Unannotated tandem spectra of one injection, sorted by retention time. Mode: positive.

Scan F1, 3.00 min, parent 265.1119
205.085=100, 217.085=47, 173.057=44, 209.117=34, 190.061=25, 115.053=21, 128.059=16, 131.046=16, 155.061=16, 249.147=13, 147.043=12, 123.113=11, 124.075=10, 127.058=10, 93.070=9, 113.130=9, 221.115=9, 217.159=9

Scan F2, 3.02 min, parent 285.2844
261.039=100, 103.074=90, 195.172=84, 283.154=72, 163.142=66, 187.167=66, 215.201=66, 266.254=66, 137.130=64, 159.137=64, 95.088=60, 248.245=60, 247.220=55, 181.154=53, 177.160=52, 233.053=48, 139.110=47, 193.183=47

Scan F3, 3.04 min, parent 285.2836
285.279=100, 283.149=40, 263.078=25, 261.040=24, 225.019=22, 135.115=21, 103.075=21, 243.235=18, 215.202=17, 183.098=16, 164.152=14, 111.079=14, 109.102=14, 125.060=12, 187.168=11, 279.048=11, 111.118=11, 161.135=11

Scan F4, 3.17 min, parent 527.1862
181.049=100, 343.101=40, 325.093=21, 125.059=20, 185.081=15, 153.054=15, 199.058=13, 154.062=11, 182.053=10, 387.119=7, 180.913=7, 126.062=6, 139.046=6, 444.533=6, 519.009=6, 123.042=6, 450.100=6, 461.168=6

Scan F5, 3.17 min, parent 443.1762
233.077=100, 234.082=11, 283.179=11, 133.086=11, 111.063=8, 99.045=7, 427.241=7, 409.174=6, 168.078=6, 218.109=6, 230.072=6, 374.130=6, 389.227=6, 261.137=6, 285.194=6, 344.924=6, 426.747=6, 183.096=5

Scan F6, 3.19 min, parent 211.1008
149.059=100, 105.034=39, 150.063=10, 106.036=7, 186.086=3, 203.040=3, 125.059=3, 141.091=3, 193.127=3, 204.061=3, 193.097=3, 195.103=3, 98.974=2, 162.000=2, 193.005=2, 163.106=2

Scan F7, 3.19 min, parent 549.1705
337.105=100, 338.108=51, 233.080=38, 115.959=32, 462.757=28, 479.043=28, 519.016=27, 145.098=24, 153.047=24, 254.113=24, 470.988=24, 339.116=23, 349.165=23, 163.016=22, 283.146=22, 303.044=22, 319.924=22, 333.206=22

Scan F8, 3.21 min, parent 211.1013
149.059=100, 105.033=33, 150.061=16, 106.038=9, 201.099=4, 121.064=3, 129.082=2, 149.033=2, 200.093=2, 123.047=2, 151.070=2

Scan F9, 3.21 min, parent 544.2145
181.048=100, 343.102=34, 337.104=32, 182.055=19, 185.080=18, 199.059=17, 312.305=13, 153.057=12, 233.078=11, 183.054=10, 311.290=10, 344.110=10, 335.181=10, 200.062=9, 442.473=9, 316.675=8, 333.178=8, 163.038=8

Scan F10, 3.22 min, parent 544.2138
181.049=100, 343.101=52, 337.103=46, 199.060=31, 185.082=29, 325.088=24, 233.077=12, 311.289=12, 312.294=12, 507.501=11, 153.052=11, 177.112=10, 191.072=10, 250.139=9, 443.352=9, 327.203=9, 387.152=9, 444.097=9

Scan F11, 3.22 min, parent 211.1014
149.060=100, 105.034=47, 150.063=14, 106.039=9, 142.075=4, 125.989=4, 124.048=3, 159.065=3, 178.092=3, 135.078=3, 152.072=3, 119.085=3, 107.036=3, 164.117=3, 195.122=3

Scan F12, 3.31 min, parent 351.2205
349.192=100, 349.157=98, 333.210=77, 235.098=61, 140.051=52, 127.111=50, 167.065=50, 236.099=50, 315.170=50, 237.109=48, 251.127=48, 244.073=45, 176.113=43, 313.024=43, 327.158=41

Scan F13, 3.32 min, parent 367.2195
365.134=100, 309.168=26, 365.190=19, 252.123=18, 251.122=17, 291.155=15, 349.199=10, 151.039=9, 234.125=9, 299.188=9, 166.071=9, 253.072=9, 260.097=9, 287.269=8, 223.869=8, 185.057=8, 225.112=8, 332.216=8

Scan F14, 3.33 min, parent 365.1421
251.126=100, 303.211=36, 309.160=36, 363.176=36, 303.290=33, 317.068=32, 350.169=31, 119.049=29, 227.166=29, 97.065=28, 115.056=28, 163.077=27, 255.967=27, 181.148=26, 222.094=26, 168.078=24, 195.122=24, 310.220=24

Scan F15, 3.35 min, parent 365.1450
363.173=100, 251.123=96, 243.108=65, 195.033=55, 245.177=51, 159.120=47, 335.070=45, 336.940=45, 279.159=43, 141.096=41, 205.088=41, 252.127=41, 256.060=39, 349.196=39, 137.130=37, 144.056=37, 213.129=37, 310.209=37

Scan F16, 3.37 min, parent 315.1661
279.137=100, 313.162=64, 149.059=44, 280.140=42, 211.074=29, 105.034=24, 225.091=23, 297.152=22, 106.039=14, 241.083=14, 199.076=13, 237.098=13, 253.122=12, 219.080=11, 284.852=11, 107.050=11, 103.050=10, 248.049=10

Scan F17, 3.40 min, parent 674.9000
663.905=100, 672.407=94, 666.374=73, 666.870=66, 672.909=61, 133.083=48, 655.382=44, 481.263=43, 591.296=43, 664.393=40, 190.064=39, 247.095=34, 149.096=32, 185.101=32, 313.140=32, 672.492=31, 219.141=30, 365.140=30

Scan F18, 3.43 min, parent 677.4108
365.135=100, 133.084=89, 674.879=84, 181.048=80, 675.385=67, 182.049=66, 337.100=66, 366.142=59, 177.113=47, 183.056=47, 327.196=44, 385.084=44, 653.500=42, 666.368=41, 237.110=37, 325.130=37, 151.035=36, 155.067=36

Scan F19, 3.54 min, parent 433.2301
307.168=100, 107.048=35, 361.180=28, 349.179=28, 308.173=27, 147.082=26, 131.049=23, 187.110=22, 362.177=16, 189.130=15, 285.153=13, 173.056=10, 379.196=9, 185.064=9, 213.129=9, 203.066=8, 350.185=8, 119.051=8

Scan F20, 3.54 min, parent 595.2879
307.168=100, 107.049=33, 349.180=33, 283.168=30, 131.050=18, 361.181=16, 593.322=15, 308.169=13, 380.183=13, 373.178=12, 149.061=11, 295.104=11, 415.212=11, 187.106=10, 331.163=10, 350.181=10, 144.086=10, 262.916=10

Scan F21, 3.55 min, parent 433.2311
307.169=100, 107.049=42, 131.049=30, 349.180=26, 187.109=24, 189.129=18, 361.180=17, 173.098=16, 308.172=13, 203.067=12, 362.178=12, 147.077=11, 295.167=11, 350.181=10, 309.179=9, 173.060=7, 115.037=7, 283.166=7

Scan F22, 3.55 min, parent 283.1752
107.049=100, 189.126=21, 159.139=9, 153.127=8, 247.229=8, 147.076=8, 117.089=7, 109.102=6, 130.053=6, 223.104=6, 182.164=6, 139.114=5, 195.183=5, 215.202=5, 97.065=5, 108.054=5, 133.066=5, 143.108=5

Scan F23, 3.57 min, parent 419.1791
205.085=100, 330.110=44, 167.071=43, 383.146=40, 217.085=38, 265.107=38, 145.065=37, 190.061=31, 235.098=31, 173.061=26, 401.156=25, 384.151=21, 351.122=21, 117.068=20, 223.093=18, 219.099=17, 247.099=16, 206.089=16

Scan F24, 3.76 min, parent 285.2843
201.183=100, 103.075=79, 117.088=78, 95.084=71, 109.102=67, 131.108=67, 187.169=62, 283.143=60, 154.135=50, 217.206=48, 130.047=43, 254.123=43, 133.104=41, 181.116=41, 243.145=41, 121.099=40, 251.200=40, 107.050=38

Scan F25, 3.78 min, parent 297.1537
257.247=100, 297.149=45, 258.249=34, 237.089=33, 95.086=23, 279.137=22, 275.255=21, 158.973=20, 239.233=19, 211.072=14, 209.117=13, 147.078=11, 123.118=10, 237.226=10, 295.209=10, 269.098=9, 197.061=9, 276.254=9

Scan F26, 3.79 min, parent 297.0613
257.247=100, 275.257=28, 160.973=24, 209.118=21, 158.978=19, 239.238=18, 200.986=17, 257.007=15, 172.990=13, 109.074=12, 295.153=12, 177.090=12, 258.252=11, 186.991=8, 97.061=8, 109.101=8, 279.133=8, 231.166=8

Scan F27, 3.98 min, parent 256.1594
163.076=100, 105.033=39, 164.078=30, 97.100=6, 106.035=6, 167.139=5, 173.154=5, 109.098=4, 254.250=4, 97.065=4, 103.081=4, 139.112=4, 149.061=4, 161.135=4, 217.073=4, 111.116=3, 144.061=3, 155.125=3

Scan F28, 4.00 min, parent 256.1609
163.074=100, 105.033=28, 164.078=16, 153.133=13, 111.078=7, 173.147=7, 177.090=7, 177.165=7, 117.094=7, 201.184=6, 133.084=6, 195.133=6, 239.130=6, 240.231=5

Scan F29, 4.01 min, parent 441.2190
117.093=100, 150.064=96, 422.022=93, 341.246=86, 233.168=82, 265.178=82, 169.116=79, 263.136=79, 397.211=79, 287.124=75, 407.190=75, 226.076=71, 267.114=71, 95.083=68, 160.122=68, 195.097=68, 213.164=68, 267.170=68

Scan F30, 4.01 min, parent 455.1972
453.213=100, 371.941=48, 340.101=45, 244.060=43, 305.295=43, 127.073=37, 255.129=37, 261.105=37, 209.073=36, 394.232=36, 113.098=34, 253.037=34, 351.223=34, 453.276=25

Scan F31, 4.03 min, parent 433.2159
155.072=100, 389.172=87, 199.127=83, 189.117=62, 431.193=60, 173.079=54, 217.101=52, 195.064=50, 387.280=50, 210.138=48, 218.089=46, 378.262=46, 156.065=44, 158.056=44, 201.155=44, 246.133=44, 247.111=44, 262.111=44

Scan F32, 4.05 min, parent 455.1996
453.208=100, 452.272=28, 285.277=21, 144.104=18, 423.302=17, 303.246=16, 387.222=16, 172.118=16, 365.209=16, 436.256=16, 437.174=16, 438.102=16, 109.065=15, 123.045=15, 261.104=15, 384.121=15, 121.066=14, 371.037=14

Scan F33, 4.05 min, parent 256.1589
163.075=100, 105.033=23, 239.135=14, 117.091=11, 215.017=7, 106.036=7, 118.093=7, 135.110=7, 149.132=7, 164.077=7, 201.186=6, 231.060=6, 240.128=6, 125.098=6, 160.994=6, 163.128=6, 228.075=6, 115.076=6

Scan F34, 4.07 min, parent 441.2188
257.103=100, 268.171=83, 186.103=76, 274.080=76, 397.163=76, 439.134=76, 231.084=72, 380.874=72, 416.206=72, 156.077=69, 295.085=69, 404.319=69, 117.091=66, 211.090=66, 215.023=66, 235.121=66, 261.101=66, 261.201=66

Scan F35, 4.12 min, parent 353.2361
351.211=100, 335.211=50, 101.062=35, 283.133=32, 345.042=30, 206.097=28, 277.143=28, 297.118=28, 175.112=27, 167.105=26, 182.932=26, 189.123=26, 215.133=26, 329.049=26, 351.114=26, 335.183=18

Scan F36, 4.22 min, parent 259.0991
257.248=100, 145.121=55, 121.101=48, 101.058=45, 117.090=43, 103.073=39, 111.077=38, 160.986=35, 245.147=33, 143.996=32, 182.086=32, 139.108=31, 97.061=30, 137.130=29, 198.088=29, 256.267=29, 121.072=27, 130.083=27

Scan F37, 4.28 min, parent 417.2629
415.232=100, 227.127=24, 190.115=11, 189.117=10, 135.082=8, 358.940=8, 288.018=8, 117.068=8, 152.045=8, 124.037=7, 171.101=7, 237.055=7, 263.094=7, 328.001=7, 381.189=7, 115.035=7, 172.107=7, 213.059=7

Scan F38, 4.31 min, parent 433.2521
227.128=100, 415.231=92, 245.136=49, 397.223=28, 228.133=25, 416.236=25, 229.135=14, 431.237=11, 398.221=10, 419.384=10, 417.265=9, 189.111=9, 262.114=9, 399.220=9, 231.116=8, 364.199=8, 123.043=8, 143.105=7

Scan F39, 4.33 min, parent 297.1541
107.049=100, 257.247=73, 133.067=19, 258.252=15, 275.258=12, 247.083=10, 239.234=9, 276.263=9, 95.089=8, 93.072=7, 181.114=7, 174.994=6, 111.080=6, 151.113=6, 181.082=6, 183.137=6, 280.963=6, 283.160=6

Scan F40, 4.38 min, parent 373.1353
297.075=100, 343.077=86, 199.134=82, 315.087=77, 313.069=70, 327.053=70, 133.031=59, 268.074=59, 341.062=59, 197.020=57, 246.124=55, 311.184=55, 125.024=52, 312.272=52, 339.048=52, 354.105=52, 358.106=52, 153.018=50

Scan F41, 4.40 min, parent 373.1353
371.242=100, 181.014=97, 298.051=74, 149.060=67, 357.254=62, 177.048=59, 271.952=59, 298.143=59, 247.158=56, 312.191=56, 111.045=54, 171.050=54, 141.110=51, 153.013=51, 154.984=51, 178.990=51, 233.159=51, 239.132=51

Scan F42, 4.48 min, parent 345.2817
226.215=100, 163.075=16, 227.220=8, 105.036=7, 291.190=5, 300.279=4, 143.084=4, 199.141=4, 164.074=3, 264.198=3, 271.139=3, 324.947=3, 139.074=3, 197.115=3, 243.173=3, 299.112=3, 305.994=3, 228.222=3

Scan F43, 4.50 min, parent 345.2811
226.215=100, 227.218=23, 105.032=19, 163.074=9, 324.056=7, 194.977=7, 233.074=7, 305.212=7, 340.944=7, 225.118=7, 191.107=6, 240.227=6, 267.187=6, 107.048=6, 157.043=6, 223.974=6, 229.148=6, 293.214=6

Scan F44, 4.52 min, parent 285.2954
240.232=100, 241.232=20, 165.165=15, 263.103=15, 205.188=14, 183.064=13, 247.224=13, 125.106=12, 167.144=12, 176.995=12, 93.070=12, 107.085=12, 177.170=12, 247.142=12, 249.159=12, 98.069=11, 145.065=11, 109.101=11

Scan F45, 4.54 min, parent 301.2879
240.231=100, 241.234=21, 301.284=15, 258.246=2, 242.236=2, 285.272=2, 265.259=2, 276.097=2, 95.085=2, 240.169=2, 155.998=1, 239.956=1, 107.046=1, 161.133=1, 282.180=1, 289.014=1, 296.936=1, 299.153=1

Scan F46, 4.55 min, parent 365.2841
262.212=100, 307.273=76, 126.051=50, 240.232=30, 157.123=25, 308.273=24, 321.283=18, 133.084=17, 362.774=17, 149.098=16, 157.143=15, 362.262=15, 175.135=15, 280.230=15, 325.134=15, 352.830=15, 107.032=14, 144.066=14

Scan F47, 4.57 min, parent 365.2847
307.271=100, 262.213=93, 126.053=51, 240.230=40, 263.219=33, 157.121=21, 349.261=17, 308.276=17, 321.279=14, 207.874=13, 130.987=12, 363.207=12, 310.217=12, 275.085=11, 319.146=11, 117.087=11, 133.015=11, 196.106=11

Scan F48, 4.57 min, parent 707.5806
365.276=100, 307.272=26, 240.234=21, 366.281=17, 298.140=11, 365.131=11, 446.956=9, 105.070=9, 240.203=9, 663.178=8, 309.695=8, 125.096=7, 126.050=7, 182.057=7, 243.145=7, 129.053=7, 225.109=7, 592.559=7

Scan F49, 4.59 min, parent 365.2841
307.274=100, 157.122=93, 262.215=63, 126.051=47, 117.095=35, 165.072=33, 203.077=32, 129.085=30, 95.060=28, 173.123=28, 205.091=28, 275.201=27, 310.931=27, 209.119=26, 265.962=26, 266.134=26, 323.079=26, 345.161=26

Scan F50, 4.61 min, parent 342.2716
240.232=100, 163.075=13, 241.235=11, 105.034=5, 283.192=4, 198.155=4, 242.231=3, 155.983=3, 177.091=3, 228.123=3, 124.931=3, 183.174=3, 221.771=3, 240.079=3, 276.204=3, 169.196=3, 307.227=3, 312.201=3

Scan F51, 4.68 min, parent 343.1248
163.075=100, 240.231=80, 311.052=52, 153.017=36, 105.033=34, 285.077=30, 133.067=26, 282.090=24, 123.003=22, 284.062=22, 299.087=22, 132.056=21, 307.190=21, 328.091=20, 266.056=19, 254.064=18, 256.072=17, 282.040=17

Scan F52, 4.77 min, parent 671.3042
219.120=100, 562.852=97, 664.421=86, 450.758=78, 630.055=75, 125.044=72, 196.120=72, 281.172=72, 526.758=72, 147.122=67, 337.203=67, 441.863=67, 447.703=67, 617.302=67, 669.257=67, 105.032=64, 119.083=64, 139.114=64

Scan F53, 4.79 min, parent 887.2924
455.130=100, 456.132=25, 425.082=19, 440.111=9, 473.145=7, 426.085=7, 474.142=7, 457.132=6, 226.022=5, 252.181=5, 301.175=5, 128.064=5, 363.721=5, 339.177=5, 147.112=4, 177.056=4, 456.237=4, 238.140=4

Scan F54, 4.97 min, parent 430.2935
217.083=100, 400.267=84, 392.153=76, 191.069=70, 291.100=68, 129.022=54, 370.218=54, 143.074=51, 209.102=51, 213.109=51, 219.065=51, 311.184=51, 384.219=51, 415.209=51, 371.167=41

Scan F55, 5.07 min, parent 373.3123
254.248=100, 255.249=14, 371.293=7, 268.266=7, 171.078=7, 323.233=6, 344.256=6, 139.112=6, 155.041=6, 171.112=6, 227.058=6, 279.122=6, 312.296=6, 327.299=6, 335.222=6, 99.044=6, 275.085=6, 371.213=6

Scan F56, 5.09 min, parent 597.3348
595.347=100, 389.243=37, 346.211=30, 234.086=29, 369.205=29, 561.288=29, 163.105=28, 409.227=28, 227.124=26, 560.327=26, 124.940=25, 357.232=25, 455.265=25, 547.279=25, 409.196=24, 145.100=21, 595.298=20, 213.075=17

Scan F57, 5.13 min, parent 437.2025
417.279=100, 420.239=73, 435.283=68, 193.088=63, 97.964=58, 117.070=58, 142.977=53, 270.184=53, 293.108=53, 380.851=53, 385.256=53, 428.241=53, 123.082=50, 189.106=50, 259.123=50, 281.152=50, 411.405=50, 310.164=48

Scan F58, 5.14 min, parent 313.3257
268.259=100, 193.196=48, 213.169=45, 257.251=45, 140.115=43, 265.897=43, 245.089=41, 248.008=39, 278.243=39, 150.060=38, 97.992=36, 229.994=36, 271.259=36, 279.232=36, 296.135=36, 261.230=34, 269.265=32, 149.061=27

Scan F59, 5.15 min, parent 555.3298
141.112=100, 456.239=39, 521.346=17, 457.251=15, 523.351=13, 112.086=13, 293.207=13, 300.124=11, 109.100=10, 236.149=10, 402.286=10, 127.107=9, 212.007=9, 213.995=9, 227.133=9, 228.171=9, 237.146=9, 399.236=9

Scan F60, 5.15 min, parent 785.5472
268.263=100, 371.325=60, 269.267=26, 372.328=17, 437.195=5, 373.318=4, 270.268=4, 211.203=2, 421.238=2, 317.323=2, 405.175=2, 416.218=2, 105.068=2, 135.082=2, 227.037=2, 121.099=2, 374.330=2, 407.206=2

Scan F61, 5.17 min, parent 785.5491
268.262=100, 371.325=86, 372.329=37, 269.266=20, 373.334=11, 437.196=7, 439.207=5, 783.385=5, 587.353=4, 434.708=3, 318.308=3, 425.731=3, 577.229=3, 321.819=3, 349.158=3, 109.103=3, 479.945=3, 111.116=3

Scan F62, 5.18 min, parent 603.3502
415.233=100, 227.127=65, 397.221=43, 567.317=42, 585.325=31, 416.235=25, 398.225=13, 125.095=12, 568.311=10, 586.331=9, 569.331=9, 97.102=7, 399.223=7, 549.304=7, 601.341=7, 228.127=6, 153.086=6, 245.139=6

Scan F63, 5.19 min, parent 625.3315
623.345=100, 125.095=95, 437.193=95, 99.043=73, 163.112=70, 422.186=70, 469.150=68, 319.149=65, 616.648=65, 208.134=62, 227.126=62, 99.083=59, 223.150=59, 282.895=57, 437.240=57, 189.106=54, 225.085=54, 337.151=54

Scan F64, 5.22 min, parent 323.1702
321.110=100, 176.084=91, 285.276=85, 185.096=60, 151.077=56, 303.287=50, 229.123=37, 192.112=35, 321.200=35, 278.137=31, 152.082=29, 230.133=29, 267.268=29, 122.039=25, 148.051=25, 177.090=25, 161.058=24, 115.055=23

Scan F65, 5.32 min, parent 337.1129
335.218=100, 278.926=27, 118.962=21, 195.088=21, 207.077=21, 184.050=20, 219.145=20, 119.048=19, 133.102=19, 293.939=19, 235.160=18, 311.053=18

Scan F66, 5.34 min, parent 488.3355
334.097=100, 105.035=41, 215.021=24, 149.058=22, 179.002=21, 106.038=17, 248.093=16, 275.207=16, 240.135=15, 335.092=15, 167.105=14, 330.150=14, 333.147=14, 160.984=14, 353.177=14, 357.209=14, 155.108=13, 169.090=13

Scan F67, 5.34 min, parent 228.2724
105.034=100, 151.037=97, 108.019=32, 152.040=32, 129.071=24, 111.078=20, 184.125=20, 153.091=19, 105.070=18, 113.096=18, 226.046=18, 145.930=18, 198.987=18, 106.039=17, 167.066=17

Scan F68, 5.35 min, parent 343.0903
105.034=100, 149.059=77, 163.075=46, 285.028=31, 341.084=31, 283.023=28, 150.062=24, 267.016=23, 265.013=21, 239.000=20, 106.037=13, 269.017=13, 325.199=13, 295.027=13, 177.001=12, 168.997=11, 220.990=11, 340.113=11

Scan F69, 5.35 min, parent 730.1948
434.074=100, 416.064=82, 149.058=31, 197.010=26, 105.032=24, 435.082=20, 417.066=13, 160.991=13, 180.009=12, 337.103=12, 178.998=10, 215.019=10, 327.059=9, 338.109=8, 413.272=8, 572.506=8, 267.075=8, 339.117=8

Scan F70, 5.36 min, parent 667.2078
353.079=100, 354.082=22, 355.076=17, 149.060=10, 665.303=9, 351.184=7, 337.103=6, 406.035=5, 433.295=5, 213.977=4, 650.367=4, 276.974=4, 334.096=4, 355.190=4, 375.273=4, 507.015=4, 325.194=4, 508.198=4

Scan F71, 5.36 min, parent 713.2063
399.072=100, 417.079=56, 285.062=35, 149.057=31, 400.083=30, 418.085=28, 197.008=21, 215.022=18, 179.001=14, 337.103=11, 402.095=11, 338.106=10, 590.020=10, 469.294=9, 383.883=9, 161.995=9, 217.089=9, 272.712=9

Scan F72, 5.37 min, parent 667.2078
353.077=100, 354.080=29, 355.074=14, 247.085=13, 637.531=12, 665.421=10, 105.034=9, 386.041=9, 149.060=9, 592.544=9, 320.162=8, 173.995=7, 261.153=7, 282.050=7, 506.738=7, 338.096=7, 121.064=7, 222.996=7

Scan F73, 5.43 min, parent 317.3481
149.060=100, 105.033=30, 150.062=19, 109.100=16, 309.209=8, 131.972=7, 272.286=7, 235.221=7, 292.094=7, 152.996=6, 299.259=6, 199.127=6, 211.171=6, 275.118=6, 281.244=6, 282.287=6, 288.116=6, 202.068=6

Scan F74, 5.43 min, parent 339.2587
337.103=100, 212.082=5, 337.236=5, 223.098=4, 337.201=4, 332.227=4, 196.041=4, 205.153=4, 175.004=3, 223.046=3, 247.054=3, 100.934=3, 169.092=3, 235.090=3, 277.941=3, 119.088=3, 198.032=3, 253.116=3

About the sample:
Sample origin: Homo sapiens
Mass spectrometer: maXis
Material: skin swab
Project: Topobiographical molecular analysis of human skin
